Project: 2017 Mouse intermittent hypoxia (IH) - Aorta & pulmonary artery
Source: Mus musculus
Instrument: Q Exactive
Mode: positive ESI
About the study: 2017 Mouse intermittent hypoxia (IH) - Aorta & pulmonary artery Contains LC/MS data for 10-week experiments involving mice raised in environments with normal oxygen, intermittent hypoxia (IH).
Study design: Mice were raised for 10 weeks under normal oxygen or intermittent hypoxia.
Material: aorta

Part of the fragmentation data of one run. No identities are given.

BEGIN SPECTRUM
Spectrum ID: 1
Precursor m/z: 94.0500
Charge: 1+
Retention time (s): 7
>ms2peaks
- pk 71.0294 999
- pk 80.0346 250
- pk 72.0282 175
- pk 67.0546 79
END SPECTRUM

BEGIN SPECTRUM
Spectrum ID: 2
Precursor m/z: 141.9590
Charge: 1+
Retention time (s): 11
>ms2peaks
- pk 79.0181 999
- pk 88.0233 471
- pk 70.0129 157
- pk 84.9598 133
- pk 56.9653 83
END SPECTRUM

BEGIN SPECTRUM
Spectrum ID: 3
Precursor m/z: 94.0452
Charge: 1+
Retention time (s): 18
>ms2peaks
- pk 71.0295 999
- pk 80.0346 202
- pk 72.0282 150
- pk 61.0401 65
- pk 78.0372 41
END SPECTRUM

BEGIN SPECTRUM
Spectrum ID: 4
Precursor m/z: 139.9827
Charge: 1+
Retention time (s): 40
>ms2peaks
- pk 98.9844 999
- pk 56.9653 559
- pk 116.9665 346
- pk 139.9828 209
- pk 74.0967 84
- pk 116.9723 76
- pk 113.9641 64
- pk 100.0245 57
- pk 72.9375 52
- pk 80.9453 50
END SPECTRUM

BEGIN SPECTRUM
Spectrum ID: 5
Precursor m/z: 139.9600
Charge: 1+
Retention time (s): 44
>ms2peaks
- pk 98.9843 999
- pk 56.9653 682
- pk 116.9666 483
- pk 116.9722 118
- pk 74.0967 105
- pk 113.9640 90
- pk 80.9453 69
- pk 100.0245 65
- pk 72.9374 64
- pk 97.9915 43
- pk 90.9478 42
END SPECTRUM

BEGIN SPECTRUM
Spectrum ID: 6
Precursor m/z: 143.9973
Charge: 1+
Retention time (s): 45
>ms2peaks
- pk 79.0181 999
- pk 84.9598 515
- pk 88.0233 507
- pk 70.0129 143
- pk 56.9653 122
- pk 122.0196 115
- pk 102.9704 110
- pk 81.0145 50
- pk 120.9812 46
END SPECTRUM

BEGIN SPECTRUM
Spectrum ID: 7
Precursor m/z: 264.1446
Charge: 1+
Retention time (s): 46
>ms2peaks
- pk 172.9527 999
- pk 195.9690 479
- pk 122.0716 444
- pk 154.9420 369
- pk 190.9634 342
- pk 158.9968 134
- pk 144.0481 113
- pk 224.9480 112
- pk 213.9795 106
- pk 98.9754 101
- pk 162.9915 98
- pk 135.0033 86
- pk 136.9316 85
- pk 242.9584 83
- pk 240.9105 70
- pk 177.0073 43
- pk 116.9862 42
END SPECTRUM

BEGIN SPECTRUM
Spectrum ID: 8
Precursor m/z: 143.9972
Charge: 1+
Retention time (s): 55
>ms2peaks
- pk 79.0181 999
- pk 84.9598 605
- pk 88.0233 521
- pk 70.0129 145
- pk 102.9704 137
- pk 122.0196 130
- pk 56.9653 128
- pk 120.9812 56
- pk 121.9665 49
- pk 81.0145 46
END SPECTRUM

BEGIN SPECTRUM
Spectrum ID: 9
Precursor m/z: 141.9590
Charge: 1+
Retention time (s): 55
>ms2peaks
- pk 79.0181 999
- pk 88.0233 469
- pk 70.0129 154
- pk 84.9598 102
- pk 56.9653 81
END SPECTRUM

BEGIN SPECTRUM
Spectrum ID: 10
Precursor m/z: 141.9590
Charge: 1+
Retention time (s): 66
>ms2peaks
- pk 79.0181 999
- pk 88.0233 440
- pk 70.0130 160
- pk 56.9653 84
- pk 84.9599 76
- pk 72.0811 46
END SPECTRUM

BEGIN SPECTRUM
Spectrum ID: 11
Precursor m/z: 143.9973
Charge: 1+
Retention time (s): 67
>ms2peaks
- pk 79.0181 999
- pk 84.9599 530
- pk 88.0233 471
- pk 56.9653 139
- pk 70.0130 134
- pk 122.0196 133
- pk 102.9705 115
- pk 81.0145 53
- pk 120.9812 48
- pk 121.9666 41
END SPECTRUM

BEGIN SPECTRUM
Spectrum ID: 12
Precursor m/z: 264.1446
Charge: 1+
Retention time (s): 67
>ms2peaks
- pk 172.9528 999
- pk 195.9690 509
- pk 122.0718 309
- pk 154.9418 300
- pk 190.9635 243
- pk 240.9099 196
- pk 135.0036 169
- pk 213.9787 113
- pk 84.9598 78
- pk 242.9585 71
- pk 144.0481 51
- pk 222.8993 48
- pk 177.1280 40
- pk 224.9479 40
END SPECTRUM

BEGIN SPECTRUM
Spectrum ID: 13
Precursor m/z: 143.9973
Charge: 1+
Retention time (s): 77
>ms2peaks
- pk 79.0181 999
- pk 84.9599 495
- pk 88.0233 491
- pk 70.0129 142
- pk 56.9653 133
- pk 122.0196 125
- pk 102.9705 102
- pk 81.0145 49
- pk 120.9812 43
- pk 121.9665 42
END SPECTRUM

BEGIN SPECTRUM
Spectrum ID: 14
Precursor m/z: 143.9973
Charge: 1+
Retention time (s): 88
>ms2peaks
- pk 79.0181 999
- pk 88.0233 470
- pk 84.9599 269
- pk 70.0129 146
- pk 56.9653 128
- pk 122.0196 95
- pk 102.9704 56
- pk 81.0145 45
END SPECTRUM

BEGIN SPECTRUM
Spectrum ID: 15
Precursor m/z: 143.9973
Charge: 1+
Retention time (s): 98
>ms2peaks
- pk 79.0181 999
- pk 88.0233 455
- pk 84.9599 181
- pk 70.0130 150
- pk 56.9653 134
- pk 122.0196 73
- pk 81.0145 46
END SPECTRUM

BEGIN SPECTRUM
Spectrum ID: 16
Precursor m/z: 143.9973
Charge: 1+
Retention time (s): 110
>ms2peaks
- pk 79.0181 999
- pk 88.0233 431
- pk 70.0129 149
- pk 56.9653 130
- pk 84.9599 122
- pk 122.0196 71
- pk 81.0145 54
END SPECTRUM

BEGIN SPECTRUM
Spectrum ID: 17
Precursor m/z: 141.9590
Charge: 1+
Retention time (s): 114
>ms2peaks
- pk 79.0181 999
- pk 88.0232 343
- pk 70.0129 180
- pk 56.9653 77
END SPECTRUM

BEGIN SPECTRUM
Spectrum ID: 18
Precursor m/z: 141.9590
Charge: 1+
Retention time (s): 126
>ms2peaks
- pk 79.0181 999
- pk 88.0233 437
- pk 70.0129 155
- pk 56.9653 85
END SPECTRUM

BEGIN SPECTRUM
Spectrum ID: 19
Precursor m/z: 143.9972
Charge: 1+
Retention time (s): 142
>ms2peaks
- pk 79.0181 999
- pk 88.0233 479
- pk 70.0129 158
- pk 56.9653 143
- pk 81.0145 49
- pk 122.0196 48
END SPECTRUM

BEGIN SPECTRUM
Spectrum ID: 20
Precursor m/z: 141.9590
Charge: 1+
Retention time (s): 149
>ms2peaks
- pk 79.0181 999
- pk 88.0232 384
- pk 70.0129 166
- pk 56.9653 85
END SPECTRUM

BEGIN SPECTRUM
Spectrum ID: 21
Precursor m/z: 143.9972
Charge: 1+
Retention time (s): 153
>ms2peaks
- pk 79.0181 999
- pk 88.0233 483
- pk 70.0129 149
- pk 56.9653 141
- pk 81.0145 50
- pk 122.0196 45
END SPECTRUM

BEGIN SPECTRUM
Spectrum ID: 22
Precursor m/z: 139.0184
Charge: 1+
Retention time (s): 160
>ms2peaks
- pk 56.9653 999
- pk 74.0967 305
- pk 98.9844 283
- pk 116.9666 75
- pk 97.9916 51
- pk 116.9722 49
END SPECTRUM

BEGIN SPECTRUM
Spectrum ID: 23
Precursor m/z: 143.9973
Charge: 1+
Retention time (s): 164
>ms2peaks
- pk 79.0181 999
- pk 88.0233 450
- pk 70.0129 159
- pk 56.9653 139
- pk 81.0145 46
- pk 122.0196 44
END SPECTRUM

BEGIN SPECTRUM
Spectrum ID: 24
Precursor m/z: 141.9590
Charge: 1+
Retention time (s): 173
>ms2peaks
- pk 79.0181 999
- pk 88.0232 361
- pk 70.0129 176
- pk 56.9653 91
END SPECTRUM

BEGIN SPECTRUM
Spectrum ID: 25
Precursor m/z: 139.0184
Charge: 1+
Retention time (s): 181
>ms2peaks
- pk 56.9653 999
- pk 74.0967 396
- pk 98.9844 248
- pk 97.9915 56
- pk 116.9722 53
- pk 116.0023 48
- pk 114.0894 46
- pk 113.9640 44
- pk 116.9666 40
END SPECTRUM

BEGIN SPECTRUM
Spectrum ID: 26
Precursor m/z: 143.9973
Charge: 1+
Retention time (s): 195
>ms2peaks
- pk 79.0181 999
- pk 88.0232 445
- pk 70.0129 159
- pk 56.9653 146
- pk 81.0145 50
END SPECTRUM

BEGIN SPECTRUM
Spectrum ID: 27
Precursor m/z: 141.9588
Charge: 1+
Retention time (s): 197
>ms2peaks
- pk 79.0180 999
- pk 88.0232 369
- pk 70.0129 177
- pk 56.9653 88
- pk 102.0340 43
END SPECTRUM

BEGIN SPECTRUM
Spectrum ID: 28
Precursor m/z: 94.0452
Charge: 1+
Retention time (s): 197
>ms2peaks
- pk 71.0294 999
- pk 54.0344 280
- pk 80.0346 252
- pk 72.0282 160
- pk 53.9980 159
- pk 67.0546 50
END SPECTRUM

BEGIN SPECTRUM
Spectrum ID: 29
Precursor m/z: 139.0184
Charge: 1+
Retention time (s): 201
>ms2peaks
- pk 56.9653 999
- pk 74.0967 566
- pk 98.9843 245
- pk 116.9722 90
- pk 97.9915 59
- pk 121.0400 54
- pk 114.0893 54
- pk 113.9640 40
END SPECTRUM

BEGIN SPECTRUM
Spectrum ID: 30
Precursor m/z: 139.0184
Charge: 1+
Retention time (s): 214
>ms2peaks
- pk 56.9653 999
- pk 74.0967 480
- pk 98.9843 266
- pk 116.9722 80
- pk 97.9915 62
- pk 113.9640 57
- pk 121.0400 49
- pk 99.0555 46
END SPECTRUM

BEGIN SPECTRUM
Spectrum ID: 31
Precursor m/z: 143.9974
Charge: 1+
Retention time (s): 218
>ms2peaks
- pk 79.0181 999
- pk 88.0232 447
- pk 70.0129 162
- pk 56.9653 145
- pk 81.0145 46
- pk 102.0340 43
END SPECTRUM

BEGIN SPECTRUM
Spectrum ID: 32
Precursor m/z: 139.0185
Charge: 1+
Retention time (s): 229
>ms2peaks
- pk 56.9653 999
- pk 74.0968 275
- pk 98.9844 262
- pk 116.9723 110
- pk 113.9641 76
- pk 72.9375 67
- pk 99.0555 47
- pk 97.9916 47
END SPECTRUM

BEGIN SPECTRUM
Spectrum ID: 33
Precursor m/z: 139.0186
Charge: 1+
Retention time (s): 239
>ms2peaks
- pk 56.9653 999
- pk 74.0968 248
- pk 98.9844 234
- pk 116.9723 175
- pk 113.9641 121
- pk 72.9375 111
- pk 131.9749 68
- pk 99.0555 47
- pk 113.0349 46
- pk 97.9914 45
- pk 90.9479 43
- pk 116.0023 41
- pk 98.0715 40
END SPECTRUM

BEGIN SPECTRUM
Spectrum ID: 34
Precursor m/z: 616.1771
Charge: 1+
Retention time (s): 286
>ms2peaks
- pk 616.1778 999
- pk 557.1641 501
- pk 558.1678 198
- pk 498.1507 152
- pk 499.1544 56
- pk 86.0966 43
- pk 559.1703 26
END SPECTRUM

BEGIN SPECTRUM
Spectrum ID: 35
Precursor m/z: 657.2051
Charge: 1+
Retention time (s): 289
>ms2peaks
- pk 616.1777 999
- pk 617.1806 479
- pk 557.1639 346
- pk 558.1669 147
- pk 498.1506 65
- pk 618.1836 64
END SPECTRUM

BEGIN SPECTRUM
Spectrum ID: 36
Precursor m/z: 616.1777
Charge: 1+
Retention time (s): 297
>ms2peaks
- pk 616.1779 999
- pk 557.1641 465
- pk 558.1671 187
- pk 498.1504 139
- pk 499.1533 40
- pk 559.1700 24
END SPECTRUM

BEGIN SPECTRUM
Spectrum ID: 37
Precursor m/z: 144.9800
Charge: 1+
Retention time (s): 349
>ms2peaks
- pk 121.9666 999
- pk 144.9827 255
- pk 123.9649 214
- pk 62.9295 192
- pk 103.9559 94
- pk 87.0443 68
END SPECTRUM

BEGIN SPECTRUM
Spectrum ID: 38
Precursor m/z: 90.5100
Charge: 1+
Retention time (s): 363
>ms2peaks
- pk 72.0811 999
- pk 73.0845 94
- pk 55.0548 93
- pk 62.9614 87
END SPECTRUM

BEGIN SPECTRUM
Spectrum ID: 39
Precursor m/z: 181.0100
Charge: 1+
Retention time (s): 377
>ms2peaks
- pk 116.9722 999
- pk 139.9884 851
- pk 118.9677 171
- pk 148.9621 137
- pk 141.9837 109
- pk 140.9963 108
- pk 171.9780 96
- pk 98.9614 76
- pk 140.0824 56
- pk 164.0822 52
- pk 113.9640 50
- pk 57.9353 47
END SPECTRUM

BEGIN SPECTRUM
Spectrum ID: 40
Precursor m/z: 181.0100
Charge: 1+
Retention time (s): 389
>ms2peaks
- pk 116.9722 999
- pk 139.9884 882
- pk 118.9677 169
- pk 148.9621 135
- pk 140.9963 102
- pk 141.9838 98
- pk 171.9780 93
- pk 98.9614 83
- pk 140.0824 67
- pk 164.0821 54
- pk 57.9353 54
END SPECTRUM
